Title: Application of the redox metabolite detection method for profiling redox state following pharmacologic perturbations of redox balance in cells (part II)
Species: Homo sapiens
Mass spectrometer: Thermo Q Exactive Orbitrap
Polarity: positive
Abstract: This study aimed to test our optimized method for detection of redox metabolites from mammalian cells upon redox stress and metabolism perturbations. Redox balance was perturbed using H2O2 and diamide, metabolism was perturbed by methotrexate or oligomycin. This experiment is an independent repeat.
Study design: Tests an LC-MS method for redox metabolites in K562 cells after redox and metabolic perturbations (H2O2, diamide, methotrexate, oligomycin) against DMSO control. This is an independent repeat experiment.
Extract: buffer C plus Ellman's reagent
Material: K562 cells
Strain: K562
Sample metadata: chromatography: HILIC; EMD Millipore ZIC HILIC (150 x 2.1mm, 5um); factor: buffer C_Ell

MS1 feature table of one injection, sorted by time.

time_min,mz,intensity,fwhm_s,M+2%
13.53,331.165,1.1e5,17,-
13.53,225.052,1.1e5,28,-
13.53,189.081,1.0e5,24,-
13.53,250.051,1.0e5,28,-
13.53,229.074,9.6e4,24,-
13.53,139.075,8.0e4,33,-
13.53,254.149,7.6e4,11,-
13.53,429.141,7.4e4,13,-
13.53,185.069,7.2e4,11,-
13.53,415.152,6.5e4,11,-
13.53,353.146,6.5e4,17,-
13.53,340.189,6.0e4,9,-
13.53,451.123,5.8e4,9,-
13.53,74.060,4.8e4,9,-
13.57,84.081,9.3e5,20,-
13.57,659.901,2.9e5,15,-
13.57,779.518,2.8e5,37,-
13.57,715.058,2.3e5,22,-
13.57,293.218,1.9e5,15,-
13.57,226.086,1.7e5,26,-
13.57,660.055,1.5e5,11,-
13.57,359.164,1.2e5,17,-
13.57,231.069,1.1e5,28,-
13.57,372.065,9.7e4,70,-
13.57,413.164,9.6e4,15,-
13.57,283.036,8.9e4,28,-
13.57,670.102,8.8e4,22,-
13.57,210.108,8.6e4,24,-
13.57,212.105,8.6e4,17,-
13.57,315.187,8.6e4,15,-
13.57,128.071,7.4e4,39,-
13.57,952.630,7.4e4,11,-
13.57,213.094,6.7e4,44,-
13.57,423.182,6.6e4,11,-
13.57,267.112,6.2e4,26,-
13.57,335.186,6.1e4,15,-
13.57,332.999,5.9e4,63,-
13.57,435.145,5.9e4,9,-
13.57,169.133,5.7e4,9,-
13.57,139.112,5.6e4,83,-
13.57,337.170,4.8e4,11,-
13.61,155.127,1.1e6,17,-
13.61,148.110,2.7e5,20,-
13.61,147.118,1.8e5,13,-
13.61,857.271,1.4e5,11,-
13.61,130.091,1.3e5,15,-
13.61,158.096,1.3e5,239,-
13.61,857.368,1.3e5,28,-
13.61,130.090,1.1e5,11,-
13.61,388.022,1.0e5,17,-
13.61,183.078,9.3e4,233,-
13.61,147.121,9.3e4,17,-
13.61,112.076,8.2e4,20,-
13.61,191.102,8.1e4,15,-
13.61,487.108,7.7e4,20,-
13.61,285.069,7.0e4,24,-
13.61,209.075,6.6e4,28,-
13.61,154.123,6.4e4,15,-
13.61,434.334,4.6e4,22,-
13.61,100.076,4.5e4,15,-
13.64,304.066,5.3e5,15,-
13.64,367.134,4.7e5,15,-
13.64,468.182,4.0e5,13,-
13.64,366.040,3.7e5,15,-
13.64,715.142,1.5e5,17,-
13.64,665.128,1.4e5,11,-
13.64,464.018,1.3e5,11,-
13.64,276.071,1.2e5,15,-
13.64,130.081,1.1e5,20,-
13.64,366.214,1.1e5,17,-
13.64,360.032,1.1e5,11,-
13.64,687.109,1.0e5,9,-
13.64,258.060,8.8e4,11,-
13.64,207.092,8.0e4,28,-
13.64,174.124,7.1e4,11,-
13.64,147.065,6.5e4,11,-
13.64,485.999,6.0e4,11,-
13.64,165.088,5.1e4,20,-
13.68,286.055,1.4e5,13,-
13.68,137.077,1.1e5,15,-
13.68,137.065,1.1e5,11,-
13.68,257.153,7.6e4,59,-
13.68,506.129,7.5e4,13,-
13.68,490.164,6.4e4,9,-
13.68,952.407,6.3e4,9,-
13.68,152.057,5.1e4,20,-
13.72,714.390,1.8e5,13,-
13.72,84.044,5.8e4,13,-
13.72,285.200,4.8e4,17,-
13.75,233.124,8.6e4,13,-
13.75,220.133,6.6e4,31,-
13.75,265.111,5.0e4,15,-
13.75,365.035,4.9e4,9,-
13.79,612.837,7.9e4,9,-
13.79,82.014,5.1e4,68,-
13.79,139.112,4.5e4,9,-
13.79,167.107,4.4e4,9,-
13.83,262.906,8.3e4,13,-
13.83,715.143,6.7e4,9,-
13.83,538.163,5.5e4,13,-
13.83,265.179,5.4e4,9,-
13.83,217.950,5.2e4,9,-
13.83,141.091,4.8e4,11,-
13.83,484.975,4.5e4,13,-
13.86,128.953,1.8e5,15,-
13.86,164.930,1.4e5,15,-
13.86,234.185,1.3e5,521,-
13.86,218.984,9.0e4,15,-
13.86,127.061,8.8e4,55,-
13.86,162.929,6.1e4,11,-
13.86,177.957,5.5e4,15,-
13.86,384.966,5.2e4,9,-
13.86,186.912,4.6e4,9,-
13.86,166.107,4.6e4,15,-
13.90,70.065,1.7e5,9,-
13.90,621.568,1.5e5,15,-
13.90,857.467,1.1e5,11,-
13.90,374.062,9.3e4,65,-
13.90,261.242,5.7e4,20,-
13.90,102.091,5.3e4,13,-
13.90,827.918,4.9e4,9,-
13.90,178.122,4.9e4,28,-
13.93,218.186,8.0e5,67,-
13.93,266.966,8.6e4,28,-
13.93,621.694,8.1e4,24,-
13.93,210.196,7.3e4,20,-
13.93,464.372,6.3e4,15,-
13.93,102.013,5.7e4,15,-
13.93,253.179,4.4e4,15,-
13.97,317.059,2.6e5,13,-
13.97,175.056,2.3e5,9,-
13.97,295.077,2.1e5,17,-
13.97,175.146,1.9e5,9,-
13.97,491.171,1.8e5,11,-
13.97,213.075,1.1e5,13,-
13.97,169.133,6.4e4,17,-
14.01,415.176,1.4e5,11,-
14.01,235.169,1.0e5,460,-
14.01,241.064,8.3e4,9,-
14.04,70.065,7.7e5,6,-
14.04,175.059,4.0e5,6,-
14.04,709.647,1.5e5,17,-
14.04,73.063,1.2e5,11,-
14.04,195.102,1.1e5,242,-
14.08,175.104,3.4e5,13,-
14.08,659.746,2.0e5,9,-
14.08,795.429,1.9e5,13,-
14.08,665.281,1.7e5,11,-
14.08,180.074,1.4e5,11,-
14.08,583.270,1.1e5,22,-
14.08,131.129,9.4e4,22,-
14.08,114.055,8.2e4,13,-
14.08,84.044,6.5e4,9,-
14.11,719.435,7.0e5,19,-
14.11,175.180,6.4e5,15,-
14.11,714.473,3.6e5,9,-
14.11,643.300,3.0e5,22,-
14.11,710.363,3.0e5,11,-
14.11,871.563,2.3e5,13,-
14.11,735.400,2.0e5,17,-
14.11,610.182,1.2e5,30,-
14.11,231.076,1.2e5,17,-
14.11,421.335,1.1e5,19,-
14.11,387.188,1.1e5,9,-
14.11,72.081,1.1e5,24,-
14.11,393.181,8.7e4,30,-
14.11,115.086,8.4e4,24,-
14.15,697.452,1.1e6,15,-
14.15,545.325,1.1e6,19,-
14.15,621.318,3.5e5,28,-
14.15,721.409,2.1e5,11,-
14.15,87.079,2.0e5,13,-
14.15,74.024,1.3e5,28,-
14.15,358.184,1.3e5,28,-
14.15,112.087,1.1e5,30,-
14.19,219.108,8.5e5,19,-
14.19,157.108,6.0e5,26,-
14.19,175.056,6.0e5,11,-
14.19,175.131,6.0e5,19,-
14.19,235.098,4.3e5,35,-
14.19,893.544,2.7e5,15,-
14.19,561.288,2.7e5,22,-
14.19,159.096,2.5e5,17,-
14.19,373.188,2.3e5,26,-
14.19,359.238,2.3e5,19,-
14.19,387.176,2.3e5,26,-
14.19,114.102,2.2e5,26,-
14.19,175.436,2.2e5,9,-
14.19,198.104,2.2e5,41,-
14.19,174.804,2.2e5,11,-
14.19,741.415,2.1e5,22,-
14.19,547.300,1.9e5,19,-
14.19,73.063,1.4e5,9,-
14.19,326.158,1.3e5,6,-
14.19,131.101,1.2e5,13,-
14.19,313.175,1.0e5,273,-
14.19,282.221,5.3e4,9,-
14.22,388.201,2.1e5,37,-
14.22,175.098,1.8e5,9,-
14.22,371.200,1.7e5,28,-
14.22,175.069,1.3e5,17,-
14.22,817.408,1.2e5,11,-
14.22,217.087,9.2e4,17,-
14.22,120.056,7.7e4,278,-
14.22,91.771,4.7e4,11,-
14.26,175.129,1.0e6,24,-
14.26,709.789,4.7e5,9,-
14.26,175.182,4.5e5,6,-
14.26,567.306,3.1e5,26,-
14.26,175.138,2.4e5,13,-
14.26,213.075,1.3e5,22,-
14.26,266.966,1.1e5,79,-
14.26,184.124,9.4e4,19,-
14.26,631.281,6.7e4,9,-
14.29,292.197,5.2e5,28,-
14.29,393.194,5.1e5,33,-
14.29,368.195,2.5e5,37,-
14.29,238.114,2.2e5,41,-
14.29,714.809,2.2e5,13,-
14.29,409.159,1.2e5,15,-
14.29,100.112,1.1e5,65,-
14.29,645.274,1.0e5,11,-
14.29,589.287,9.0e4,11,-
14.29,180.074,8.9e4,13,-
14.29,122.096,7.7e4,155,-
14.29,434.334,6.1e4,31,-
14.33,179.090,2.5e5,39,-
14.33,469.190,2.1e5,15,-
14.33,491.172,2.0e5,15,-
14.33,213.066,1.9e5,35,-
14.33,828.423,1.9e5,11,-
14.33,709.646,1.7e5,13,-
14.33,415.176,1.4e5,15,-
14.33,469.175,9.2e4,15,-
14.33,317.047,8.7e4,22,-
14.33,391.284,7.7e4,79,-
14.33,667.258,7.3e4,9,-
14.33,84.044,6.2e4,39,-
14.33,261.242,5.4e4,11,-
14.37,195.101,1.1e5,273,-
14.40,254.092,2.9e5,41,-
14.40,714.726,2.4e5,11,-
14.40,295.077,2.2e5,22,-
14.40,779.517,1.4e5,22,-
14.40,339.041,1.1e5,17,-
14.40,203.223,1.0e5,131,-
14.40,220.133,8.6e4,215,-
14.40,239.069,7.3e4,9,-
14.40,237.081,7.2e4,24,-
14.40,98.984,7.2e4,271,-
14.40,513.153,6.3e4,9,-
14.40,253.058,6.1e4,15,-
14.40,356.157,5.8e4,9,-
14.40,391.052,5.5e4,17,-
14.40,101.060,5.1e4,61,-
14.44,175.112,1.0e6,13,-
14.44,124.087,8.1e5,280,-
14.44,219.082,7.6e5,22,-
14.44,137.071,4.1e5,11,-
14.44,252.163,2.7e5,22,-
14.44,154.044,2.6e5,269,-
14.44,317.059,2.6e5,22,-
14.44,172.116,1.5e5,243,-
14.44,313.075,1.3e5,33,-
14.44,203.183,1.3e5,169,-
14.44,205.086,1.2e5,284,-
14.44,241.064,1.2e5,17,-
14.44,259.075,1.1e5,17,-
14.44,144.065,1.0e5,276,-
14.44,126.055,9.9e4,289,-
14.44,235.048,9.6e4,15,-
14.44,127.061,8.7e4,59,-
14.44,276.074,8.1e4,11,-
14.44,138.102,7.3e4,254,-
14.44,150.027,6.8e4,20,-
14.44,278.202,6.7e4,116,-
14.44,659.592,6.6e4,9,-
14.44,172.097,5.1e4,88,-
14.44,447.346,5.0e4,20,-
14.44,275.090,4.9e4,17,-
14.44,282.221,4.7e4,98,-
14.48,252.997,1.7e5,534,-
14.48,226.180,1.3e5,263,-
14.48,228.195,1.2e5,190,-
14.48,621.192,9.8e4,13,-
14.48,374.062,9.3e4,120,-
14.48,714.391,9.0e4,11,-
14.48,333.024,7.9e4,17,-
14.48,175.104,7.5e4,11,-
14.48,362.985,6.9e4,72,-
14.48,311.042,5.6e4,15,-
14.48,224.164,4.9e4,22,-
14.48,177.091,4.5e4,13,-
14.51,132.102,1.1e5,269,-
14.51,172.152,8.5e4,278,-
14.51,828.255,7.0e4,9,-
14.51,415.023,5.5e4,20,-
14.51,393.041,5.4e4,17,-
14.51,136.931,4.9e4,9,-
14.51,113.071,4.4e4,11,-
14.51,178.122,4.3e4,17,-
14.55,175.130,1.7e5,13,-
14.55,714.977,8.9e4,11,-
14.55,357.282,4.9e4,11,-
14.55,153.051,4.7e4,247,-
14.59,714.558,1.3e5,13,-
14.59,339.345,9.8e4,116,-
14.59,341.003,7.3e4,79,-
14.59,399.346,4.7e4,81,-
14.62,710.220,1.0e5,44,-
14.62,621.695,7.9e4,15,-
14.62,537.166,7.8e4,276,-
14.62,175.131,6.6e4,15,-
14.62,125.090,5.5e4,158,-
14.62,265.179,4.9e4,39,-
14.62,212.084,4.7e4,11,-
14.62,227.175,4.4e4,15,-
14.62,148.060,4.4e4,53,-
14.66,277.199,5.8e5,534,-
14.66,241.154,1.0e5,269,-
14.66,621.569,9.1e4,11,-
14.66,238.180,5.9e4,219,-
14.66,400.243,5.1e4,243,-
14.66,400.222,4.4e4,13,-
14.69,183.078,8.9e4,271,-
14.69,421.335,7.9e4,265,-
14.69,828.087,5.8e4,13,-
14.69,195.088,5.2e4,247,-
14.69,153.091,4.9e4,260,-
14.69,684.201,4.7e4,33,-
14.77,82.014,6.1e4,245,-
14.77,120.102,6.0e4,24,-
14.77,709.646,4.7e4,9,-
14.80,152.047,8.6e5,521,-
14.80,194.117,1.5e5,280,-
14.80,208.169,1.4e5,269,-
14.80,710.364,1.2e5,15,-
14.80,237.196,1.1e5,271,-
14.80,244.190,1.0e5,226,-
14.80,240.142,1.0e5,267,-
14.80,257.153,9.1e4,53,-
14.80,428.275,9.0e4,250,-
14.80,90.091,6.6e4,26,-
14.80,132.077,5.3e4,53,-
14.80,212.084,5.2e4,11,-
14.80,230.175,4.9e4,11,-
14.80,291.639,4.7e4,13,-
14.84,714.809,1.4e5,13,-
14.84,827.923,5.2e4,13,-
14.84,261.242,5.0e4,173,-
14.84,177.091,4.6e4,20,-
14.84,332.005,4.5e4,24,-
14.88,621.192,6.9e4,15,-
14.91,123.040,1.7e5,265,-
14.91,659.671,8.6e4,20,-
14.91,431.384,5.7e4,59,-
14.91,464.373,5.4e4,103,-
14.91,147.076,5.2e4,114,-
14.95,621.443,8.7e4,64,-
14.95,399.144,4.4e4,37,-
14.99,714.725,1.1e5,22,-
15.02,284.196,3.8e5,256,-
15.02,340.267,2.3e5,265,-
15.02,372.065,1.2e5,57,-
15.02,448.363,7.8e4,103,-
15.02,139.050,7.3e4,169,-
15.02,128.071,5.7e4,239,-
15.02,277.967,5.1e4,31,-
15.02,131.162,5.1e4,107,-
15.02,220.925,4.8e4,127,-
15.02,384.966,4.6e4,59,-
15.06,217.950,9.9e4,197,-
15.06,304.248,8.3e4,276,-
15.06,175.111,7.0e4,26,-
15.06,714.641,6.4e4,9,-
15.06,201.973,5.5e4,120,-
15.06,332.005,5.0e4,42,-
15.06,142.123,4.9e4,83,-
15.10,262.906,9.6e4,105,-
15.10,177.039,8.7e4,250,-
15.13,176.924,6.3e4,107,-
15.13,172.133,5.1e4,254,-
15.21,714.559,1.1e5,28,-
15.21,198.905,7.7e4,210,-
15.21,139.018,7.4e4,70,-
15.24,218.984,1.0e5,197,-
15.28,944.583,7.0e4,9,-
15.28,239.932,5.6e4,125,-
15.32,714.642,1.0e5,13,-
15.32,150.112,8.8e4,254,-
15.32,166.107,6.3e4,271,-
15.32,154.086,5.8e4,258,-
15.32,265.179,4.9e4,125,-
15.32,226.904,4.6e4,55,-
15.32,127.039,4.5e4,72,-
15.35,621.318,1.2e5,7,-
15.35,178.122,4.5e4,94,-
15.39,142.948,3.6e5,250,-
15.39,284.888,4.5e4,64,-
15.39,261.121,4.4e4,99,-
